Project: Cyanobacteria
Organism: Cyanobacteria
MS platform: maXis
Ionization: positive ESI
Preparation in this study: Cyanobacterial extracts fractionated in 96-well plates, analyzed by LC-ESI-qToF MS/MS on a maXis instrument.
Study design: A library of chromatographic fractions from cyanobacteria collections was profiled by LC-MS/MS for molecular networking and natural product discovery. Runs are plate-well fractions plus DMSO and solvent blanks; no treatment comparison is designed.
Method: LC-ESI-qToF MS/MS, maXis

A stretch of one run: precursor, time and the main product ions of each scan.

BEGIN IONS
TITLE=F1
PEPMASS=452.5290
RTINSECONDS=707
151.005 77
175.100 87
186.211 83
238.090 68
284.879 83
294.003 89
369.336 94
385.373 77
393.417 79
413.474 79
449.758 100
451.028 45
END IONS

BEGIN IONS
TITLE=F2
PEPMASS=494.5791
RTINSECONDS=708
227.009 100
END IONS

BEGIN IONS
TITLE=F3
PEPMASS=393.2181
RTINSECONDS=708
91.000 60
159.004 96
227.012 100
228.014 51
255.998 44
325.277 63
351.161 51
365.939 51
391.294 42
391.336 93
END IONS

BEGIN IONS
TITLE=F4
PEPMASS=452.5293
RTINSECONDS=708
175.060 86
214.260 61
317.324 100
356.260 59
395.261 63
413.365 90
418.282 75
419.363 81
437.368 61
449.363 64
449.440 66
450.308 63
END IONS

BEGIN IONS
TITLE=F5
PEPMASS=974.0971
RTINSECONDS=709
159.003 11
216.973 6
226.846 6
227.008 21
261.187 5
271.038 5
363.020 10
431.017 12
494.692 100
495.694 36
496.710 7
526.508 6
545.313 6
553.604 5
559.355 5
567.044 7
583.301 5
593.366 7
600.570 5
606.076 8
607.422 5
613.397 9
631.422 8
635.044 10
703.049 15
771.046 9
805.018 5
868.760 5
871.736 7
872.745 5
873.069 5
909.776 9
911.809 5
932.763 7
933.745 5
971.918 7
END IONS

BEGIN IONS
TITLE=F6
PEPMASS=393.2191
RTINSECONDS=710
158.961 100
207.090 46
226.950 24
233.849 27
256.958 35
259.132 29
280.869 26
285.292 32
309.089 34
326.925 30
327.069 29
353.161 32
381.078 33
391.142 29
391.197 68
END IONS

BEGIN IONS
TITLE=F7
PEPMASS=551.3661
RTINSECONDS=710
74.093 29
111.042 34
113.018 25
143.079 29
147.114 23
173.129 47
177.130 35
193.086 36
199.112 28
222.133 24
223.139 28
224.148 23
226.943 24
235.141 28
237.172 24
243.935 23
254.284 28
331.062 31
336.933 24
347.117 24
390.350 27
394.165 29
460.368 30
469.296 33
470.172 25
472.393 23
481.261 100
484.206 24
508.314 27
509.414 25
510.409 27
516.767 24
549.040 23
549.310 27
549.564 40
549.814 24
END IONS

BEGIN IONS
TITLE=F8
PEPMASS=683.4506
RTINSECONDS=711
134.050 35
137.127 31
156.075 26
215.138 34
222.085 33
226.949 100
226.988 39
244.919 25
262.098 30
265.962 31
269.221 30
273.082 26
287.141 25
299.180 26
300.987 26
315.176 31
425.175 28
430.923 30
447.903 27
494.558 38
496.254 25
510.305 26
520.612 28
525.268 28
532.472 27
548.127 28
597.313 26
600.362 30
613.340 70
619.019 31
619.536 42
634.853 34
638.222 29
672.164 29
680.658 34
681.468 45
END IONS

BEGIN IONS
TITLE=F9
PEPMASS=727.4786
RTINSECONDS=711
197.031 35
216.919 32
226.953 78
251.904 33
265.966 31
271.083 32
292.229 37
295.203 34
317.920 32
339.056 36
339.217 31
341.777 39
362.097 31
398.819 34
401.933 31
418.752 42
420.309 34
424.761 41
483.353 32
488.790 34
504.289 31
524.806 33
540.882 35
545.428 34
599.982 32
608.887 37
621.435 33
657.354 37
663.441 32
685.441 77
686.437 100
695.463 40
705.784 42
725.343 32
725.452 59
725.646 35
END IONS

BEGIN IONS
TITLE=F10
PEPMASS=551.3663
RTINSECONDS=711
123.116 30
133.099 31
137.134 38
157.104 38
159.131 28
170.089 35
203.177 28
205.153 34
207.119 36
209.135 28
211.146 28
218.104 29
255.205 28
256.212 29
267.197 29
279.214 31
282.308 34
297.176 33
303.135 33
319.234 28
326.311 33
425.220 28
430.936 42
433.128 38
465.236 29
481.252 100
481.417 34
482.257 56
503.254 29
506.594 29
540.341 34
548.351 40
548.569 48
549.291 50
549.336 65
549.374 48
END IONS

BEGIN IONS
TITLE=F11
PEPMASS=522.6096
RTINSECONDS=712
184.887 26
205.168 10
217.187 11
226.948 14
247.211 11
251.015 13
270.271 16
270.312 14
271.224 12
271.290 12
282.272 10
310.358 11
315.152 10
317.917 10
330.835 19
389.852 10
393.401 15
412.076 10
434.887 10
437.489 10
442.964 13
451.423 12
455.315 25
456.316 10
464.512 15
480.516 100
481.517 27
485.290 10
492.396 12
503.308 15
519.826 10
520.577 46
END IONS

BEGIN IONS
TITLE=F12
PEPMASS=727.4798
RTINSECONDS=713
159.961 13
167.084 14
184.898 11
205.190 10
207.111 13
226.953 20
232.094 13
239.163 11
252.875 34
306.896 14
311.295 12
317.073 12
320.966 15
362.926 16
363.922 12
365.925 12
385.182 11
420.869 12
437.148 13
469.928 13
481.251 12
525.492 15
528.856 11
576.509 11
592.821 12
634.849 11
636.364 11
657.366 22
664.996 12
668.398 12
671.546 14
679.429 14
685.429 100
686.445 32
687.458 20
725.432 27
END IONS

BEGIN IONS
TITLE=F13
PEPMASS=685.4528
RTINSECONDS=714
130.018 6
131.064 5
136.144 6
139.074 6
159.009 8
171.106 5
205.138 6
227.004 15
239.150 6
239.233 8
262.037 7
266.024 7
272.239 5
277.240 7
283.138 9
285.242 6
315.045 5
318.233 5
320.934 7
325.148 5
388.930 5
429.218 5
460.012 6
475.106 6
480.039 6
495.770 6
552.471 7
607.434 5
609.378 6
615.600 5
617.582 8
619.552 6
683.396 5
683.608 100
683.820 9
683.859 6
END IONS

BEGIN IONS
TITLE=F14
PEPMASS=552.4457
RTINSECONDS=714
106.042 37
107.113 42
119.112 81
123.146 39
130.022 34
134.140 42
139.175 33
145.136 50
159.156 51
169.073 33
171.156 36
173.179 39
174.189 36
175.193 45
185.124 38
215.135 33
216.237 39
255.276 34
289.277 44
296.324 35
297.236 40
315.253 34
319.313 46
347.356 44
417.454 70
427.397 42
430.470 46
431.344 34
431.468 45
481.389 100
487.455 37
509.540 68
510.567 36
537.453 34
550.766 70
552.450 34
END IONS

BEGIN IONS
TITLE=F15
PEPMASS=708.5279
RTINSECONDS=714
150.162 7
163.043 7
164.036 8
169.096 10
198.026 7
229.019 7
299.267 7
301.253 8
305.039 7
311.374 7
383.236 10
405.025 7
423.419 7
431.009 9
439.317 35
440.316 9
441.323 7
495.390 100
496.394 35
497.401 8
497.443 11
498.409 7
551.465 49
552.469 25
553.469 13
569.504 8
592.863 7
607.554 24
608.553 14
663.624 80
663.737 7
664.618 27
665.627 17
704.637 20
705.639 15
706.650 12
END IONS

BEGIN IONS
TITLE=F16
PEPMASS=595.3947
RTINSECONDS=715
133.113 45
143.124 29
159.003 33
186.943 38
199.146 29
200.153 36
227.009 81
256.081 32
305.206 30
365.018 37
393.035 30
404.047 44
414.411 38
431.019 41
447.369 35
458.967 34
463.040 36
469.349 37
482.874 35
492.680 43
493.654 37
508.433 34
508.675 31
513.323 43
524.975 36
525.422 100
525.531 32
526.420 61
529.257 33
547.420 64
550.731 32
577.618 35
592.616 32
593.435 50
593.512 37
593.574 53
END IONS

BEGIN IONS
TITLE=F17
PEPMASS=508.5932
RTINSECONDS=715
155.110 64
170.076 69
177.165 71
181.140 68
185.168 58
203.232 57
218.947 62
227.008 93
230.168 53
243.178 54
252.947 72
302.243 61
319.875 60
320.955 51
348.206 62
392.988 53
421.327 62
423.218 56
425.289 78
437.347 93
438.109 60
439.260 51
441.401 90
442.407 58
449.908 53
453.911 71
469.487 71
501.674 69
505.425 56
506.424 51
506.482 57
506.695 100
END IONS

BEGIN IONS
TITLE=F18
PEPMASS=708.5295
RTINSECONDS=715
227.065 3
251.171 4
330.385 3
340.852 3
363.108 3
383.336 8
384.335 6
419.452 2
439.426 25
440.426 12
442.448 2
495.518 100
496.522 44
497.526 8
505.198 3
508.594 2
551.607 56
552.612 22
552.708 3
553.614 7
554.627 4
607.702 28
608.701 6
609.721 4
624.646 2
663.791 69
663.970 2
664.797 29
665.797 11
666.788 3
669.805 2
687.845 3
704.816 5
705.813 5
705.948 2
706.457 3
END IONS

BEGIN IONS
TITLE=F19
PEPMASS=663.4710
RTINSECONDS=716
165.178 11
219.018 9
227.065 38
266.099 9
307.261 9
322.401 9
343.352 9
363.112 21
363.361 10
383.333 16
431.138 8
432.186 12
435.121 9
439.430 55
440.429 16
442.433 9
458.065 10
460.127 9
469.568 8
494.822 9
495.519 100
496.517 53
497.523 9
525.551 17
529.281 8
551.608 14
552.602 8
552.654 8
553.624 9
567.589 8
569.607 8
607.695 46
629.751 8
661.743 9
661.854 12
661.933 8
END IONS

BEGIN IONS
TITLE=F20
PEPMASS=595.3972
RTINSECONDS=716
156.155 32
158.069 35
159.038 45
159.200 46
166.172 38
171.157 30
184.982 29
221.257 35
227.065 59
256.085 26
266.097 35
325.051 33
325.227 28
363.071 32
363.112 38
365.355 27
393.076 26
413.083 32
431.132 26
457.083 36
464.761 33
469.469 29
494.811 30
509.526 28
517.690 32
525.554 100
528.567 27
529.478 27
538.867 29
551.719 26
592.646 28
592.757 30
593.194 28
593.548 29
593.616 32
593.685 34
END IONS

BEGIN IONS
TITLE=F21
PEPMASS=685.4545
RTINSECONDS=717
664.798 19
683.783 100
END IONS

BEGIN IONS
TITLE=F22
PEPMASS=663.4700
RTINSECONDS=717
159.047 11
183.166 8
227.065 18
260.137 6
266.094 7
295.090 8
307.264 6
313.061 9
327.057 7
327.239 8
333.336 7
363.109 11
364.361 7
367.412 7
383.333 31
384.338 12
421.925 9
431.134 7
439.420 87
440.423 12
441.424 12
457.089 6
493.049 7
493.447 7
495.515 100
496.521 41
497.533 10
499.148 7
525.095 10
525.555 11
551.605 29
552.607 24
607.696 57
608.703 14
639.071 7
661.858 7
END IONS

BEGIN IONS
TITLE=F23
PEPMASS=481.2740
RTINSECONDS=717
130.055 49
159.054 50
176.130 66
177.194 68
183.042 58
219.029 49
243.243 69
244.066 50
250.827 77
269.303 54
283.039 66
289.292 47
333.336 62
344.326 50
371.376 74
390.857 58
403.241 54
411.207 70
411.308 50
413.426 70
413.469 38
414.451 54
441.513 96
442.534 100
443.533 46
451.450 47
462.746 55
464.739 57
464.769 82
478.130 58
478.780 65
479.027 57
479.519 51
END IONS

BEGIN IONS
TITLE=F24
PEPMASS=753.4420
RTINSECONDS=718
94.111 12
134.051 5
217.209 6
227.065 10
311.358 4
342.047 4
365.324 7
402.138 11
419.462 5
419.963 13
420.467 5
423.088 5
431.114 4
461.346 6
463.337 5
487.155 5
495.518 9
497.577 5
584.189 5
584.584 4
591.574 5
618.356 6
663.785 6
684.781 5
685.782 100
685.868 6
686.784 41
687.114 6
687.791 20
688.799 9
694.868 5
706.144 5
709.748 8
710.743 5
711.738 10
751.869 10
END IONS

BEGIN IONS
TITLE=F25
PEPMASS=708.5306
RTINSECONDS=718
439.422 12
440.427 2
495.514 50
496.516 16
497.520 4
551.604 27
552.607 12
607.694 11
608.701 6
609.703 2
663.788 100
664.792 45
665.796 7
END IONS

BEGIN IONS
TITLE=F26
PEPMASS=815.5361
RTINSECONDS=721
120.138 40
121.148 36
122.158 41
126.133 51
135.163 44
149.175 39
150.167 35
153.059 35
155.192 35
156.191 39
158.170 41
175.165 50
199.071 35
206.140 42
217.030 34
227.066 66
269.101 49
270.130 33
311.091 41
355.268 34
364.102 38
454.478 40
460.118 41
462.132 39
474.522 34
481.578 49
483.546 46
485.544 41
486.028 50
486.530 48
580.751 35
609.190 44
685.781 100
686.770 35
811.873 34
813.870 41
END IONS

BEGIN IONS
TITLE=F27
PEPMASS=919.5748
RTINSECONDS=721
107.138 8
128.911 8
227.062 26
239.278 7
255.278 7
256.281 7
256.855 6
257.225 100
257.259 16
258.203 7
258.229 20
258.266 7
259.208 18
259.239 6
260.229 7
261.257 16
266.098 7
305.309 7
325.228 8
353.415 7
363.111 10
476.486 6
503.564 7
536.507 7
595.497 6
606.213 9
608.608 6
611.277 6
622.596 9
663.789 9
685.771 13
790.268 6
790.839 8
843.963 7
907.285 6
917.970 7
END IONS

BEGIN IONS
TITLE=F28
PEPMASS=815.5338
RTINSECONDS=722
130.055 36
134.160 28
151.107 34
151.200 100
157.159 32
197.212 31
217.024 28
227.058 59
315.264 36
323.031 31
325.228 28
337.096 28
363.105 59
364.747 36
431.125 93
432.447 30
445.494 34
448.128 25
470.146 26
481.539 35
485.480 25
486.029 62
486.525 28
487.017 26
509.226 30
580.662 40
606.900 38
632.240 28
664.801 27
677.196 56
685.765 78
722.225 27
742.237 29
752.905 33
753.385 31
811.926 31
END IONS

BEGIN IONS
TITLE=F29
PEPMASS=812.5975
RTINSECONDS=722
50.966 19
135.170 37
136.171 22
146.187 25
148.184 40
227.060 100
228.068 36
244.059 24
266.093 20
267.095 23
271.112 22
271.208 25
357.111 19
363.102 36
408.830 19
431.129 56
471.109 23
485.523 23
538.177 20
547.694 19
560.618 20
567.166 24
596.236 26
606.188 20
606.655 22
607.660 20
661.262 22
674.229 19
677.204 19
685.770 25
703.218 20
742.226 19
745.158 20
809.906 40
809.953 47
812.590 25
END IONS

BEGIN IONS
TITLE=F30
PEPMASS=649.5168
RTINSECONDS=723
135.072 27
138.097 58
155.106 28
173.155 26
201.044 30
211.159 52
227.061 100
243.041 29
253.234 48
318.318 57
318.823 28
320.339 36
325.225 26
337.085 31
350.342 27
363.375 26
382.414 26
383.388 32
394.465 54
407.480 54
431.117 41
447.098 38
507.601 54
547.655 26
549.610 31
564.145 28
605.787 27
609.682 28
631.787 31
646.699 28
646.804 37
647.599 27
647.728 32
647.760 27
647.836 28
647.903 27
END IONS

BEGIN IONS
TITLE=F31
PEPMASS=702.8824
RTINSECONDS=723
159.041 39
189.180 7
227.061 72
228.067 7
229.181 7
239.266 8
266.096 10
292.138 6
295.086 13
340.346 8
363.104 32
402.131 6
430.751 9
431.127 100
432.136 10
439.417 16
465.418 7
495.515 41
499.152 17
499.525 7
500.157 9
551.589 16
567.169 18
577.539 7
599.804 7
607.847 7
634.780 7
635.151 7
639.146 7
639.780 7
639.826 7
663.784 14
683.094 8
699.329 7
700.739 10
700.804 12
END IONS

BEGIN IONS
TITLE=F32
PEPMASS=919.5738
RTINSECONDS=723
151.107 9
159.045 9
175.122 9
187.156 10
195.165 12
227.063 19
243.049 9
257.224 100
258.229 8
261.254 16
327.321 8
363.103 15
415.149 8
431.130 19
448.117 11
499.148 8
516.503 9
550.628 12
555.544 9
567.213 8
606.199 8
630.534 9
641.599 8
645.521 8
681.622 9
717.199 8
720.167 9
781.912 9
784.268 8
784.614 9
806.168 9
816.914 8
832.200 8
896.237 8
916.038 12
917.103 8
END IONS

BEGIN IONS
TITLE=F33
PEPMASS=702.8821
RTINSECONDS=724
118.881 9
130.050 6
141.088 6
156.112 6
159.042 32
179.159 7
227.062 70
257.212 7
266.100 6
294.115 6
300.086 6
359.391 7
363.106 27
383.336 6
396.435 7
431.062 6
431.130 100
439.415 8
461.258 6
495.502 13
499.156 41
524.507 6
535.432 7
567.169 19
611.673 6
617.556 6
635.216 7
640.896 7
655.910 7
663.800 9
665.279 6
669.810 8
691.714 6
699.711 7
700.743 9
700.928 6
END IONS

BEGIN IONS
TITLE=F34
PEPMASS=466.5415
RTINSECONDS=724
111.097 20
130.050 29
221.089 22
227.063 64
266.095 58
283.268 19
287.293 29
368.200 22
390.677 29
395.405 23
401.473 19
420.170 26
435.463 26
463.530 85
464.013 100
464.505 22
464.536 42
464.712 27
464.752 21
465.022 43
END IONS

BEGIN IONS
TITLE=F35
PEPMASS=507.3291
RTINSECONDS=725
172.198 32
227.058 33
244.177 36
266.097 27
308.318 36
344.080 41
351.658 33
361.810 40
369.389 33
371.343 36
423.171 31
437.455 100
438.450 59
441.532 37
441.988 36
442.514 26
443.446 35
459.445 51
466.722 29
471.983 33
497.068 40
504.670 39
504.754 50
505.580 36
505.662 31
505.779 36
END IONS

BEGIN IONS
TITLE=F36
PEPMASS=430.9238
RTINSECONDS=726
133.154 3
136.155 2
159.046 11
184.979 3
198.069 2
221.263 2
227.067 100
227.189 2
228.071 5
229.072 3
295.092 4
303.217 2
363.111 4
387.437 3
415.459 7
END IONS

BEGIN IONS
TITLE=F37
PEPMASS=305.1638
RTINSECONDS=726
123.894 23
129.158 33
130.055 31
136.969 24
155.169 23
237.030 23
303.255 100
303.292 46
303.335 49
END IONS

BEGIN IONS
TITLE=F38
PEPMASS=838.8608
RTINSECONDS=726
139.897 7
159.041 19
173.166 7
186.213 7
227.015 6
227.067 100
266.095 9
271.120 10
273.219 7
295.095 14
311.334 8
311.752 6
319.338 7
363.110 35
379.450 7
431.135 30
432.158 7
435.126 9
437.417 6
495.711 7
499.153 10
500.189 6
563.154 6
567.183 40
568.184 7
582.695 7
635.205 12
677.774 7
683.160 6
699.822 6
703.225 16
771.247 29
772.260 7
773.865 6
787.526 6
796.165 6
END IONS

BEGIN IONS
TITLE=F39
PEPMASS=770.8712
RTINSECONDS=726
108.134 6
111.118 6
159.042 14
198.069 5
219.127 6
227.066 100
228.072 6
266.100 11
274.322 6
295.013 7
295.079 5
295.153 6
323.038 5
325.224 6
363.112 25
391.405 6
431.133 18
433.027 9
437.370 5
470.185 6
489.512 6
499.157 48
500.179 10
501.180 6
519.213 6
519.612 5
526.487 6
567.185 17
635.198 12
635.264 7
637.211 6
703.219 8
731.961 6
767.926 8
769.093 6
770.872 10
END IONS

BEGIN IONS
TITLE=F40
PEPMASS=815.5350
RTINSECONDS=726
135.075 46
201.052 43
217.032 45
227.064 100
228.066 49
239.165 41
241.087 38
266.099 41
269.102 40
279.337 48
291.352 44
297.288 40
311.173 39
313.068 58
330.147 43
363.113 58
379.066 51
406.386 48
430.376 49
494.816 70
495.820 45
498.165 53
508.747 39
517.201 43
527.799 43
585.765 40
609.357 38
613.639 38
635.771 38
660.272 43
677.443 38
745.795 54
767.846 39
804.624 40
812.057 44
813.881 52
END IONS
